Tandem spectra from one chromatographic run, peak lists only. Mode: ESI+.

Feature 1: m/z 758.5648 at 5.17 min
mass=184.0726;height=191
mass=514.4641;height=17
mass=515.4609;height=47
mass=515.4800;height=18
mass=638.4534;height=21
mass=639.4479;height=120
mass=697.5154;height=25
mass=697.5397;height=36
mass=698.5257;height=808
mass=699.4784;height=43
mass=700.4886;height=147
mass=758.5624;height=999

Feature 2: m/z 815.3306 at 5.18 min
mass=104.1117;height=28
mass=116.9635;height=36
mass=184.0727;height=118
mass=195.0360;height=999
mass=217.1549;height=32
mass=219.1739;height=49
mass=346.1706;height=20
mass=411.0800;height=22
mass=427.0148;height=158
mass=445.0115;height=23
mass=538.4789;height=109
mass=564.3603;height=65
mass=602.2848;height=41
mass=603.0270;height=176
mass=621.0345;height=53
mass=621.0582;height=69
mass=675.5662;height=29
mass=697.5332;height=145
mass=698.5237;height=131
mass=773.4982;height=61
mass=797.0688;height=31
mass=815.3425;height=991

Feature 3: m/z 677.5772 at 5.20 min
mass=124.9996;height=30
mass=184.0738;height=999
mass=185.0766;height=349
mass=186.0783;height=170
mass=659.5434;height=50

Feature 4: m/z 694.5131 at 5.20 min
mass=184.0768;height=16
mass=185.0774;height=9
mass=236.2365;height=13
mass=252.2351;height=5
mass=280.2581;height=10
mass=280.2782;height=11
mass=346.0118;height=14
mass=407.2486;height=7
mass=418.2095;height=16
mass=419.2526;height=6
mass=448.7823;height=19
mass=474.4644;height=86
mass=492.4747;height=95
mass=493.4969;height=5
mass=579.5328;height=238
mass=624.3857;height=13
mass=654.4240;height=52
mass=664.9882;height=55
mass=665.4882;height=14
mass=669.4704;height=6
mass=694.5123;height=999

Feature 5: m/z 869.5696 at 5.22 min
mass=184.0731;height=236
mass=675.5436;height=999
mass=869.5760;height=204

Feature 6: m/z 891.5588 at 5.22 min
mass=514.4609;height=47
mass=638.4501;height=160
mass=697.5264;height=999
mass=891.5609;height=169

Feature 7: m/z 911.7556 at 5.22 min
mass=59.0530;height=23
mass=117.0893;height=24
mass=175.1326;height=68
mass=233.1774;height=51
mass=291.2206;height=42
mass=349.2589;height=43
mass=407.3062;height=24
mass=465.3370;height=28
mass=599.4331;height=999
mass=675.5444;height=61
mass=697.5167;height=25
mass=697.5363;height=27
mass=894.7236;height=190
mass=894.7511;height=67
mass=911.7473;height=927

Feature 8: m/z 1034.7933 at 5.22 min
mass=514.4502;height=49
mass=514.4777;height=67
mass=638.4349;height=103
mass=638.4579;height=181
mass=697.5293;height=999
mass=698.4957;height=64
mass=840.5777;height=53
mass=914.5281;height=24
mass=1034.7817;height=444

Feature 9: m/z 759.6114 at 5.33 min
mass=184.0737;height=322
mass=701.5563;height=999
mass=759.6064;height=156

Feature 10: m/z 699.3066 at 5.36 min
mass=184.0731;height=999
mass=516.4639;height=474
mass=639.1608;height=633
mass=675.5354;height=651
mass=679.5176;height=762
mass=697.5317;height=771

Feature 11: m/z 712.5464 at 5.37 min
mass=86.0972;height=21
mass=124.9994;height=31
mass=184.0732;height=624
mass=500.4805;height=73
mass=518.4830;height=77
mass=540.4742;height=461
mass=540.5179;height=30
mass=541.4763;height=88
mass=653.4802;height=20
mass=664.4673;height=519
mass=664.5193;height=40
mass=665.4680;height=30
mass=683.0054;height=41
mass=700.4977;height=28
mass=701.5529;height=999
mass=701.5811;height=387
mass=702.5545;height=243
mass=712.5394;height=518

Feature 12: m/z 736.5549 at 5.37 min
mass=184.0737;height=215
mass=678.5032;height=999
mass=736.5510;height=181

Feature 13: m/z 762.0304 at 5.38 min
mass=184.0710;height=385
mass=184.0821;height=160
mass=185.0769;height=72
mass=186.0751;height=26
mass=219.1712;height=146
mass=444.2043;height=64
mass=444.2325;height=48
mass=500.4728;height=68
mass=541.4638;height=53
mass=550.4846;height=71
mass=617.4548;height=57
mass=665.4937;height=59
mass=688.4165;height=80
mass=701.5538;height=101
mass=702.4811;height=81
mass=702.5761;height=40
mass=702.5887;height=60
mass=703.5670;height=999
mass=703.6047;height=179
mass=704.4950;height=40
mass=704.5226;height=541
mass=723.5352;height=343
mass=723.5695;height=82
mass=724.5341;height=102
mass=731.4988;height=154
mass=732.0202;height=220
mass=732.0410;height=21
mass=762.0372;height=237

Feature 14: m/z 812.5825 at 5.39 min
mass=184.0731;height=119
mass=754.5358;height=999

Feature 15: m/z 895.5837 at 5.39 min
mass=184.0729;height=202
mass=701.5573;height=999
mass=895.5913;height=190

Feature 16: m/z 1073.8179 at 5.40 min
mass=184.0739;height=21
mass=540.4699;height=83
mass=664.4538;height=186
mass=664.4763;height=56
mass=687.5262;height=24
mass=723.5370;height=999
mass=724.5056;height=25
mass=724.5351;height=100
mass=724.5740;height=25
mass=1073.8145;height=542

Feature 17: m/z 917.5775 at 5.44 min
mass=540.4755;height=68
mass=664.4628;height=161
mass=723.5377;height=999
mass=917.5687;height=222

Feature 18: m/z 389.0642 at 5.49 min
mass=116.9678;height=283
mass=134.9785;height=44
mass=195.0358;height=999
mass=371.0529;height=226
mass=389.0632;height=76

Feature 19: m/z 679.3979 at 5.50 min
mass=59.0629;height=573
mass=86.1009;height=51
mass=184.0721;height=999
mass=185.0757;height=258
mass=186.0804;height=58
mass=621.3248;height=61
mass=677.2100;height=77

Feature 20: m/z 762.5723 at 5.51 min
mass=184.0724;height=176
mass=704.5203;height=999
mass=762.5663;height=231

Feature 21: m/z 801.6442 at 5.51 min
mass=124.9977;height=7
mass=146.9807;height=7
mass=184.0733;height=307
mass=185.0777;height=17
mass=596.4688;height=26
mass=617.4455;height=9
mass=617.4673;height=23
mass=618.4568;height=115
mass=724.5422;height=9
mass=739.4885;height=7
mass=742.4499;height=169
mass=742.5308;height=10
mass=743.4997;height=9
mass=743.5433;height=54
mass=778.5548;height=15
mass=780.5554;height=18
mass=783.6266;height=14
mass=798.9531;height=12
mass=801.6413;height=999

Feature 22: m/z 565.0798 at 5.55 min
mass=116.9690;height=42
mass=184.8638;height=25
mass=195.0347;height=276
mass=268.9491;height=32
mass=310.9977;height=80
mass=329.0025;height=42
mass=329.0205;height=60
mass=371.0523;height=999
mass=565.0761;height=102

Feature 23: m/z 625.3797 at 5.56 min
mass=116.9708;height=108
mass=195.0352;height=999
mass=237.0820;height=327
mass=341.3160;height=71
mass=371.0480;height=59
mass=429.3959;height=48
mass=431.1088;height=192
mass=431.3444;height=64
mass=595.9061;height=56
mass=625.3729;height=716

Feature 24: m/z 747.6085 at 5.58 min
mass=184.0730;height=378
mass=689.5542;height=999
mass=747.6019;height=446

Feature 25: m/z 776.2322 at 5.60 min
mass=146.9827;height=36
mass=184.0739;height=225
mass=185.0764;height=55
mass=223.0623;height=70
mass=267.0006;height=67
mass=281.0522;height=166
mass=297.0818;height=50
mass=341.0185;height=140
mass=355.0692;height=364
mass=359.0210;height=22
mass=371.1000;height=339
mass=389.1086;height=29
mass=429.0862;height=197
mass=445.1195;height=206
mass=489.2381;height=28
mass=503.1034;height=123
mass=519.1473;height=29
mass=571.4624;height=43
mass=593.4490;height=543
mass=717.4377;height=654
mass=730.5117;height=27
mass=730.5558;height=22
mass=741.1613;height=28
mass=741.1957;height=122
mass=754.5368;height=41
mass=776.2228;height=999

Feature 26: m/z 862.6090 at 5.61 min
mass=184.0732;height=107
mass=585.5218;height=33
mass=804.5500;height=999
mass=862.6013;height=171

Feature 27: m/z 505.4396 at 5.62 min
mass=59.0632;height=999
mass=445.2477;height=30
mass=445.3787;height=90
mass=505.4382;height=545

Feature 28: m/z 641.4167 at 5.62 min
mass=116.9688;height=63
mass=195.0355;height=999
mass=196.0401;height=21
mass=253.0892;height=75
mass=371.0542;height=254
mass=389.0664;height=143
mass=565.0786;height=133
mass=624.3262;height=27
mass=641.4109;height=82

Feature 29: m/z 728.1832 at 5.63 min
mass=125.0004;height=21
mass=184.0721;height=999
mass=185.0764;height=70
mass=669.4289;height=22
mass=710.5664;height=35
mass=725.5553;height=22

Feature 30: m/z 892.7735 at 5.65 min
mass=165.0914;height=32
mass=327.2892;height=33
mass=328.2944;height=36
mass=429.3752;height=59
mass=613.5126;height=212
mass=614.5199;height=325
mass=615.5219;height=999
mass=752.5079;height=25
mass=875.5568;height=184

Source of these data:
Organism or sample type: Homo sapiens
Sample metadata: method: QTOF positive mode; time: baseline before first ECT; clinical group: treatment-resistant depression; material: blood plasma; treatment: electroconvulsive therapy
Study: Metabolomics Workbench ST000775 - GNPS - Michigan Biomarkers for Refractory Depression (Bluebird) metabolomics pilot study
Accession: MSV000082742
